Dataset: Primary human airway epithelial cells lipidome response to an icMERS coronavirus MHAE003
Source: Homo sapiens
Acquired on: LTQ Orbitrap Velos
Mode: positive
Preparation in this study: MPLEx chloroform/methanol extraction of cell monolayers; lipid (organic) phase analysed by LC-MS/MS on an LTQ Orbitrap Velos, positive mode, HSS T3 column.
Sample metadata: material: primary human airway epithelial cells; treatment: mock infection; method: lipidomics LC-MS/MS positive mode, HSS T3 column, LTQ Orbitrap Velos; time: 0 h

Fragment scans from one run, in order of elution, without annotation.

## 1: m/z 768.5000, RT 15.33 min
> 191.1970  78
> 233.2207  77
> 235.1702  378
> 236.1390  168
> 277.2678  302
> 278.2656  313
> 279.2302  211
> 280.1633  75
> 321.3074  149
> 322.3145  172
> 323.2481  97
> 638.5142  195
> 750.6350  999
> 751.6570  403

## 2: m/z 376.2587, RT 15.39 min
> 293.2785  120
> 302.3307  80
> 320.3494  34
> 331.4016  53
> 340.3686  98
> 358.3875  999
> 359.3321  82

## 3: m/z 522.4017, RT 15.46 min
> 140.1065  18
> 256.1509  67
> 368.2757  120
> 410.2735  413
> 450.3538  13
> 522.3983  999

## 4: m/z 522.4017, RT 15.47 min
> 368.4539  205
> 410.5024  999
> 450.4660  31
> 504.5778  76

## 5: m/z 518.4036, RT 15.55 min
> 363.3866  999
> 364.4119  452
> 389.4089  223
> 390.4673  360
> 406.4310  39
> 445.5029  39
> 455.4737  38
> 462.5074  54
> 500.5446  126
> 501.4748  63
> 503.5368  89

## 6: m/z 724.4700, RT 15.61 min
> 191.1628  96
> 235.1807  366
> 236.1722  188
> 277.3082  344
> 278.3157  341
> 279.2503  197
> 280.2305  108
> 321.3056  205
> 322.3373  195
> 323.2794  105
> 593.4823  95
> 594.5132  278
> 706.6554  999
> 707.6437  248

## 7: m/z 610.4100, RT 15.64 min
> 227.2762  163
> 355.1840  181
> 593.5311  999
> 594.2531  46

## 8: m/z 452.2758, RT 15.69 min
> 311.3672  999
> 311.9780  123
> 434.4454  198
> 435.4594  49

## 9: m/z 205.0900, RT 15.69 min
> 134.1024  39
> 135.1390  999
> 149.1066  865
> 149.8181  82
> 151.1906  39
> 161.1929  51
> 163.1927  484
> 163.9223  114
> 177.2249  129
> 187.1513  475

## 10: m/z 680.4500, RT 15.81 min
> 103.0388  999
> 104.0421  187
> 105.0429  58
> 121.0645  64
> 133.0857  43
> 147.0649  74
> 147.0798  37
> 165.0904  75
> 233.1895  87
> 234.1926  80
> 235.1960  30
> 277.2156  128
> 278.2189  128
> 279.2218  61

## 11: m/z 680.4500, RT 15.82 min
> 191.2039  81
> 235.2050  363
> 236.1745  210
> 277.3411  327
> 279.2940  190
> 280.2833  99
> 321.3590  176
> 322.3520  236
> 323.3232  118
> 549.5454  127
> 550.4830  376
> 551.5394  143
> 662.6315  999
> 663.6377  379

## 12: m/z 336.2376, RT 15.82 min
> 182.2031  33
> 252.2756  46
> 277.2654  33
> 278.3399  55
> 279.3504  37
> 290.3283  40
> 291.3565  629
> 292.2921  41
> 301.3351  32
> 318.3519  999
> 319.3708  218

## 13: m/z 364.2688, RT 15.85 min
> 263.1999  145
> 319.2556  999
> 320.2192  37
> 345.3889  96
> 346.3728  239
> 347.3626  51

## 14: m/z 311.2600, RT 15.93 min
> 109.1471  50
> 135.1520  81
> 149.1678  56
> 152.1541  49
> 227.2789  39
> 251.3098  72
> 255.2983  68
> 279.2801  68
> 293.3573  999

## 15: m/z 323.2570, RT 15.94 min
> 123.1524  999
> 127.0133  190
> 149.0689  396
> 153.1231  313
> 191.2323  239
> 201.2073  995
> 205.2331  224
> 211.0458  184
> 221.1706  213
> 235.2975  238
> 239.3008  202
> 259.3044  178
> 279.3513  239
> 306.0827  934

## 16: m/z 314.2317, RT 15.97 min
> 135.1584  166
> 150.1274  683
> 164.1699  168
> 185.2402  291
> 191.2199  419
> 192.2452  672
> 211.1343  218
> 231.1074  256
> 251.2509  178
> 257.2993  374
> 272.1124  743
> 295.6952  999
> 298.3132  264
> 301.1141  243

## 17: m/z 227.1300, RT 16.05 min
> 93.0697  92
> 95.0852  35
> 121.0645  999
> 133.0855  56
> 139.0746  31
> 147.0800  38
> 151.1479  32
> 165.0906  273
> 167.1536  46
> 171.0565  131
> 191.1792  49
> 199.1107  52

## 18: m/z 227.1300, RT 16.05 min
> 121.0844  84
> 133.1560  398
> 139.1665  100
> 147.1711  31
> 165.1311  999
> 165.8376  122
> 209.2216  352
> 209.9980  45

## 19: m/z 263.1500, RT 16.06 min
> 109.1332  188
> 121.0940  150
> 123.1015  225
> 132.1505  480
> 135.0215  183
> 149.1706  289
> 165.0690  149
> 175.2153  113
> 179.2206  330
> 189.1781  283
> 191.2251  171
> 207.2283  999
> 217.2690  202
> 246.2102  208

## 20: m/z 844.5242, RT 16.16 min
> 227.2826  999
> 227.9076  102
> 487.4656  60
> 531.5319  47
> 659.8613  111
> 826.7913  57
> 827.7395  405

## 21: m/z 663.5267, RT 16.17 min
> 502.5964  60
> 524.5316  364
> 542.6749  119
> 550.6085  170
> 551.5457  999
> 552.2393  56
> 558.6528  169
> 588.6704  94
> 600.6894  78
> 607.5487  528
> 616.6588  119
> 631.6576  420
> 645.6279  51
> 655.0529  47

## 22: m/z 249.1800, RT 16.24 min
> 95.1140  58
> 123.1416  184
> 135.1310  98
> 149.1589  147
> 151.1750  180
> 163.1682  114
> 165.1890  166
> 179.2103  238
> 189.1840  89
> 191.2290  120
> 193.2370  325
> 231.2401  999
> 232.2698  36

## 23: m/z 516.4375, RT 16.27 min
> 140.1537  107
> 359.3363  400
> 377.4412  544
> 403.4969  54
> 404.4590  999
> 405.3594  52
> 453.4752  39
> 457.3630  219
> 471.4464  825
> 498.5233  136
> 499.4357  94
> 507.7580  60

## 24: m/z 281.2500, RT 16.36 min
> 109.1505  276
> 123.1068  560
> 141.1716  174
> 149.0915  179
> 151.1853  213
> 155.2048  358
> 179.2209  261
> 183.2019  176
> 205.2470  212
> 207.1797  252
> 211.1853  219
> 221.2548  637
> 223.2506  999
> 225.2307  695

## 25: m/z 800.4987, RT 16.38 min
> 227.2469  999
> 227.8757  133
> 487.4881  121
> 531.4940  70
> 687.7771  47
> 688.8414  67
> 701.0706  41
> 783.0459  81
> 783.7039  470

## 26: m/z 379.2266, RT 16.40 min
> 123.0901  47
> 135.1127  137
> 149.1497  219
> 201.2311  49
> 217.2198  58
> 257.2858  980
> 277.2693  73
> 295.2929  53
> 309.3386  80
> 323.3320  119
> 337.3859  78
> 347.3918  138
> 360.4025  97
> 361.4361  999

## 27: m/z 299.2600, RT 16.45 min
> 141.1132  140
> 165.2115  156
> 177.1529  399
> 178.0677  161
> 211.2395  203
> 236.0194  148
> 241.2777  390
> 243.3081  999
> 252.2455  126
> 263.3058  573
> 267.2801  291
> 270.8564  961
> 283.1333  171
> 284.0461  176

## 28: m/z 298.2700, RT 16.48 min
> 83.0922  44
> 154.1767  97
> 179.2264  46
> 200.1982  176
> 263.2924  304
> 270.3242  312
> 280.3473  237
> 281.3252  999
> 282.1454  43

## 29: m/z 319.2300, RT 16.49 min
> 123.1271  115
> 135.1295  377
> 149.1224  204
> 151.1751  121
> 165.1439  107
> 169.1764  82
> 179.1072  186
> 193.2072  122
> 197.2443  999
> 217.2542  588
> 235.2862  74
> 245.2348  114
> 277.3285  102
> 302.3762  206

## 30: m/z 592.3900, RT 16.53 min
> 103.0388  999
> 104.0421  235
> 105.0429  88
> 121.0643  77
> 133.0858  45
> 147.0644  76
> 165.0903  113
> 166.0940  45
> 233.1896  62
> 234.1923  54
> 235.1165  45
> 277.2154  123
> 278.2186  144
> 279.2223  100

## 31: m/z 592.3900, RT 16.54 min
> 235.2216  359
> 236.1953  245
> 278.3473  370
> 279.3069  271
> 280.2934  168
> 321.3163  210
> 322.3600  303
> 323.3411  193
> 461.4265  345
> 462.3903  999
> 463.3764  644
> 479.5627  172
> 574.5853  829
> 575.5638  864

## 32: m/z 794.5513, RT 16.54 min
> 479.3121  70
> 497.3218  50
> 507.3065  50
> 563.3690  999
> 581.3798  164
> 629.4157  33
> 647.4268  375
> 665.4370  53

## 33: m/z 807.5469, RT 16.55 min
> 563.3683  303
> 581.3797  52
> 591.3624  40
> 629.4152  37
> 647.4265  999
> 665.4361  273
> 731.4831  159
> 749.4941  131

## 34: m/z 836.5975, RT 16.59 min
> 563.3682  479
> 581.3783  76
> 591.3636  30
> 629.4140  51
> 647.4262  999
> 665.4365  195
> 731.4827  106
> 749.4947  80

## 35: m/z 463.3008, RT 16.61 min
> 323.3858  33
> 351.4034  41
> 370.8030  229
> 376.4353  50
> 379.4183  34
> 405.3549  999
> 406.3459  62
> 407.3354  77
> 418.4797  36
> 427.5138  54
> 444.4297  97
> 445.4796  503
> 446.3726  529
> 454.9128  63

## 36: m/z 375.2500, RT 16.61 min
> 207.1363  87
> 234.1233  36
> 259.1437  43
> 274.1671  50
> 291.1937  999
> 318.1809  81
> 332.2328  37
> 375.2505  324

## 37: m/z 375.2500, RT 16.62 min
> 217.1194  121
> 232.2762  97
> 253.2871  52
> 259.3004  999
> 260.2214  72
> 292.2474  326
> 301.3564  123
> 317.3828  564
> 318.3540  648
> 319.3300  130
> 330.3899  84
> 332.3948  62
> 333.3915  51
> 358.3877  59

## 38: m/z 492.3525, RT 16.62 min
> 111.1166  42
> 209.1503  60
> 281.1955  53
> 303.1803  51
> 337.2693  44
> 362.1587  40
> 363.2729  999
> 364.2760  724
> 379.2678  115
> 380.2738  81
> 393.3212  76
> 394.3254  78
> 418.2213  93
> 434.3567  33

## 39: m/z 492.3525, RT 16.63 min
> 363.3829  999
> 364.3770  351
> 379.3771  171
> 380.3622  86
> 393.3923  50
> 394.4334  42
> 405.3401  494
> 418.3561  41
> 436.3435  48
> 473.5327  38
> 474.4287  219

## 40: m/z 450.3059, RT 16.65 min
> 405.4106  999
> 406.2657  32
> 432.5228  130
> 433.4961  86

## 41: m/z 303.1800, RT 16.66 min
> 135.1383  192
> 149.1763  97
> 177.0856  98
> 190.9159  295
> 219.2319  650
> 220.2395  267
> 229.2501  97
> 233.2613  143
> 243.2997  76
> 247.0267  999
> 261.2977  59
> 267.2803  116
> 275.2786  205
> 286.2839  74

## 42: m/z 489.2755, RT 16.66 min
> 149.0595  42
> 283.1086  83
> 303.0776  67
> 311.1635  129
> 359.1401  338
> 376.2443  36
> 377.1498  61
> 415.2024  999
> 433.2103  101
> 471.2651  199

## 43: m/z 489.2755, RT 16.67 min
> 311.3341  55
> 415.3551  76
> 433.3464  186
> 470.7147  55
> 471.4647  999

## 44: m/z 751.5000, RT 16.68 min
> 647.6630  111
> 648.7078  629
> 649.6620  999
> 732.7664  186
> 733.7251  477

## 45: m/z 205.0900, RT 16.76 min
> 121.1262  63
> 135.0485  999
> 149.0959  220
> 177.2111  61
> 187.1956  118

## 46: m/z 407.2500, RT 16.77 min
> 136.1109  203
> 140.1437  99
> 149.0590  383
> 168.0125  77
> 168.1248  199
> 185.1282  584
> 186.1357  999
> 215.1423  138
> 285.1834  78
> 295.1899  80
> 303.1745  86
> 304.1861  120
> 305.1871  274
> 377.2569  100

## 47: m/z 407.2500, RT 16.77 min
> 185.2024  72
> 186.1629  69
> 303.2903  320
> 304.2845  999
> 305.2614  469
> 375.3730  38
> 376.3910  428
> 377.3624  422
> 389.4070  167

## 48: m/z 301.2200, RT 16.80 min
> 125.0951  206
> 135.0680  247
> 149.1118  215
> 151.1676  152
> 161.1963  140
> 179.1552  244
> 201.1779  494
> 203.1960  203
> 217.1932  340
> 229.2508  157
> 243.2757  221
> 245.2832  222
> 273.3222  174
> 283.2995  999

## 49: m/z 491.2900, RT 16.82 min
> 363.3622  143
> 417.3661  242
> 419.3701  36
> 435.3666  215
> 473.4208  999
> 474.2794  53

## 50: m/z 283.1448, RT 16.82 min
> 109.1398  61
> 137.1124  125
> 151.1715  134
> 170.1900  69
> 171.1670  36
> 227.1635  999
> 237.2976  85
> 241.2446  50
> 247.3104  649
> 248.2889  92

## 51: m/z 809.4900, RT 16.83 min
> 232.8527  46
> 381.3174  45
> 493.2406  45
> 563.3517  95
> 564.3702  172
> 565.3742  253
> 647.4255  86
> 648.4293  474
> 649.4316  999
> 666.4367  93
> 667.4415  258
> 733.4921  187
> 751.4980  174
> 802.9985  43

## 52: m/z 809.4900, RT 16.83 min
> 647.5917  41
> 648.6268  215
> 649.6191  425
> 750.7806  139
> 751.7256  999

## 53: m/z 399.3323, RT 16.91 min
> 199.1206  73
> 255.3147  71
> 299.2607  443
> 339.3439  46
> 341.3822  999
> 342.3230  35
> 343.3258  48
> 353.3744  46
> 354.3889  34
> 363.4440  33
> 381.4043  333
> 382.4049  35

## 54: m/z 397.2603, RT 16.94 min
> 149.0751  193
> 257.3165  87
> 275.2923  559
> 285.2947  43
> 295.3626  42
> 323.3695  105
> 337.3638  111
> 339.3771  38
> 341.3657  128
> 351.4030  129
> 369.4487  47
> 378.4469  188
> 379.4076  999
> 380.3587  78

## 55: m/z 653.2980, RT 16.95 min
> 541.4286  186
> 579.5030  123
> 597.4571  999
> 598.2036  63
> 635.5993  120

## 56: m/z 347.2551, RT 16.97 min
> 123.1001  34
> 245.2856  140
> 269.1559  56
> 277.2947  124
> 291.3564  30
> 315.3282  999
> 315.9715  95
> 319.3789  42
> 329.3708  249

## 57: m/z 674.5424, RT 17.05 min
> 140.1430  38
> 168.1014  83
> 408.2943  138
> 475.3499  38
> 476.3566  644
> 489.3647  30
> 520.4188  94
> 562.4163  999
> 588.4814  263
> 656.4707  47
> 674.5461  922

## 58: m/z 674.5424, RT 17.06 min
> 476.5148  203
> 561.8854  65
> 562.5855  999
> 563.2249  68
> 588.6821  284
> 656.6637  65

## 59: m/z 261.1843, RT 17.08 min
> 121.1477  35
> 135.0591  379
> 139.1673  100
> 149.1507  580
> 175.1591  45
> 177.2137  999
> 178.0096  75
> 187.1858  53
> 190.2145  39
> 205.2060  242
> 206.0117  34
> 219.2319  36
> 243.2698  617
> 244.1646  46

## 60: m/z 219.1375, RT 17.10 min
> 121.1393  201
> 125.1367  41
> 145.1768  157
> 147.0316  95
> 149.1630  834
> 149.9758  130
> 159.1979  222
> 159.9609  44
> 163.1900  613
> 173.2136  143
> 175.2218  140
> 201.1652  999
> 202.1071  168
> 203.2606  46

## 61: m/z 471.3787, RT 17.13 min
> 349.3500  121
> 383.4560  97
> 390.4706  99
> 408.4797  247
> 411.4471  202
> 413.4644  224
> 414.4937  127
> 425.4164  156
> 426.4917  98
> 435.5047  113
> 439.4516  97
> 453.4802  999
> 454.4598  391
> 462.7055  137

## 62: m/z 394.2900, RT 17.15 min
> 140.1432  49
> 149.0591  33
> 205.1216  999

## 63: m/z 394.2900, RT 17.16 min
> 179.0902  138
> 206.9077  202
> 281.3174  413
> 282.2552  227
> 319.3925  178
> 323.3902  297
> 337.3679  999
> 338.3897  911
> 347.4173  412
> 349.4147  808
> 350.3921  223
> 359.4367  252
> 366.4453  296
> 378.6613  167

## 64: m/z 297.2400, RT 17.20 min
> 219.2513  224
> 241.1796  51
> 279.3277  999
> 280.0165  159

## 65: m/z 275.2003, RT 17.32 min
> 135.1255  67
> 149.1904  88
> 153.1192  41
> 177.2172  77
> 191.1888  999
> 201.2134  58
> 203.1938  35
> 205.1994  61
> 217.2314  77
> 231.2796  56
> 257.2831  648
> 258.0922  40

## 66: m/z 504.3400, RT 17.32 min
> 103.0388  999
> 104.0421  239
> 105.0428  121
> 121.0646  112
> 165.0905  122
> 166.0939  79
> 209.1168  72
> 210.1201  73
> 277.2159  72
> 278.2187  75
> 279.2218  67
> 374.1871  82
> 375.1905  102
> 504.3351  94

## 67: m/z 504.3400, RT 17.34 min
> 103.0889  34
> 209.1879  69
> 210.1938  57
> 235.2058  64
> 236.2229  45
> 322.3636  44
> 373.3335  456
> 374.3265  999
> 375.3324  336
> 486.5021  360
> 487.4637  125

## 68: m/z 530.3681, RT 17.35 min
> 209.2381  129
> 235.2199  116
> 336.3994  170
> 373.3296  999
> 389.3415  108
> 403.4350  202
> 404.4293  301
> 467.4806  113
> 474.5533  67
> 485.5375  725
> 486.5614  91
> 511.5120  95
> 512.5571  440
> 513.5927  109

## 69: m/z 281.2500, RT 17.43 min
> 121.1404  107
> 123.1635  342
> 135.0984  122
> 149.1922  145
> 151.1260  221
> 161.1608  78
> 166.1262  101
> 169.2131  173
> 197.2188  170
> 206.2385  88
> 207.2221  257
> 223.2726  565
> 246.2345  182
> 264.2481  999

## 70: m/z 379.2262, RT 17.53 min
> 257.2319  999
> 257.8614  109
> 321.3575  30
> 323.2970  40
> 333.3884  47
> 343.4103  35
> 361.4403  425
> 362.4221  30

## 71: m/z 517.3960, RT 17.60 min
> 362.4366  68
> 363.4279  31
> 364.4143  272
> 390.4577  51
> 431.4937  999
> 432.1505  72
> 461.4985  238
> 487.5335  453
> 499.5708  61

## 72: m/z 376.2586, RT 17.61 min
> 250.2552  42
> 292.3279  36
> 293.2761  240
> 294.1595  43
> 313.3626  57
> 317.2157  35
> 318.3559  81
> 330.4105  134
> 331.3810  70
> 332.4071  43
> 344.4211  59
> 357.3719  84
> 358.3540  999
> 359.3825  221

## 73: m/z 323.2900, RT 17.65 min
> 123.1441  999
> 135.1102  181
> 149.1733  234
> 177.1903  450
> 179.2177  185
> 191.2226  468
> 193.1350  322
> 201.2057  274
> 239.2421  269
> 253.3196  181
> 267.2788  896
> 279.3339  193
> 304.6788  383
> 306.1426  448

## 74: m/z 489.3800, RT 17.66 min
> 105.0696  129
> 119.0489  13
> 140.1066  19
> 205.1220  6
> 233.1166  14
> 335.2544  14
> 362.2279  14
> 377.2526  191
> 417.3306  6
> 474.3535  8
> 489.3772  999

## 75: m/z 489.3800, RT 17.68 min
> 233.1732  53
> 293.1776  34
> 335.3799  95
> 369.3407  30
> 377.3773  999
> 378.1421  43
> 383.3043  55
> 471.4942  151
> 474.5527  34

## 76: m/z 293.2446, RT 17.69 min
> 137.1262  31
> 139.1676  41
> 141.0892  32
> 149.1689  94
> 153.0800  57
> 219.2024  43
> 265.3299  82
> 275.3354  999
> 276.2032  113

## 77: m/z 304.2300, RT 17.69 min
> 191.1429  15
> 286.2156  383
> 304.2259  999

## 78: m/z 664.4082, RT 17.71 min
> 157.0117  330
> 229.1804  47
> 271.1223  289
> 551.5605  123
> 552.5327  92
> 573.4017  44
> 607.5753  85
> 608.5862  241
> 613.9904  32
> 615.4376  999
> 616.3118  30
> 645.6983  33
> 646.6743  65

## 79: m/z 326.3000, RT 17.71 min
> 95.0853  31
> 284.2940  999
> 298.3096  58
> 308.2944  70
> 326.3045  888

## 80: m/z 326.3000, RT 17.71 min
> 123.9760  34
> 137.1759  32
> 138.1633  72
> 139.1258  43
> 163.1733  46
> 203.0860  76
> 256.2686  71
> 267.3372  104
> 268.3167  77
> 270.2969  142
> 279.6954  50
> 309.3799  999

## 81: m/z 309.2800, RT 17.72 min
> 105.1459  74
> 123.1617  132
> 127.1676  102
> 135.1182  49
> 151.1960  135
> 159.1973  51
> 167.1337  87
> 193.2156  60
> 197.2217  999
> 198.0697  74
> 207.1649  118
> 293.1391  61

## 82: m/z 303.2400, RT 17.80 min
> 181.2079  31
> 190.7911  288
> 246.9229  999
> 247.8523  48
> 285.2940  361

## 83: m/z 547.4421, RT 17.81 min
> 349.2579  447
> 393.3196  92
> 434.3708  30
> 435.3185  196
> 444.3794  28
> 461.3824  910
> 474.3912  27
> 547.4430  999

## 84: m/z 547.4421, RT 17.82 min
> 435.5163  401
> 461.5597  999
> 462.1947  65
> 517.6845  49
> 529.5872  40
> 530.6022  60

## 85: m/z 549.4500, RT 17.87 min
> 184.0728  10
> 281.1953  38
> 282.2005  12
> 393.3201  47
> 394.3260  64
> 395.3317  18
> 420.3398  5
> 436.3260  119
> 437.3297  71
> 462.3864  5
> 463.3915  5
> 476.4036  5
> 549.4551  999

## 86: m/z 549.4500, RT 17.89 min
> 435.6884  92
> 437.5266  999
> 438.4224  31
> 531.6327  47
> 540.5804  32

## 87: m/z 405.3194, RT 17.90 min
> 252.0810  263
> 279.2559  446
> 283.3407  241
> 303.3451  800
> 304.3153  313
> 347.4301  413
> 349.3886  381
> 359.4325  217
> 363.4200  222
> 375.4445  228
> 386.4734  447
> 388.4744  426
> 389.4194  202
> 390.4798  999

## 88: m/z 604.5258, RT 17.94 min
> 353.4211  54
> 380.4024  144
> 464.5572  59
> 465.5641  203
> 491.5971  66
> 492.5466  999
> 493.1751  51
> 586.5577  36
> 587.5530  52

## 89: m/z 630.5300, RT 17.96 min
> 476.5659  38
> 488.5510  34
> 518.6172  999
> 555.6404  42
> 612.6973  75
> 613.6788  105

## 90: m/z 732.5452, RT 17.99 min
> 97.1010  44
> 111.1166  39
> 117.0908  150
> 131.0698  59
> 133.0856  999
> 177.1116  267
> 184.0729  339
> 221.1373  34
> 257.2470  33

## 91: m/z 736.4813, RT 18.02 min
> 191.2172  41
> 235.2256  155
> 279.2950  81
> 291.3433  220
> 323.3912  48
> 367.2112  37
> 411.3811  31
> 593.4998  106
> 623.7491  35
> 624.7396  53
> 687.4730  38
> 718.8345  198
> 719.7115  999
> 720.3688  48
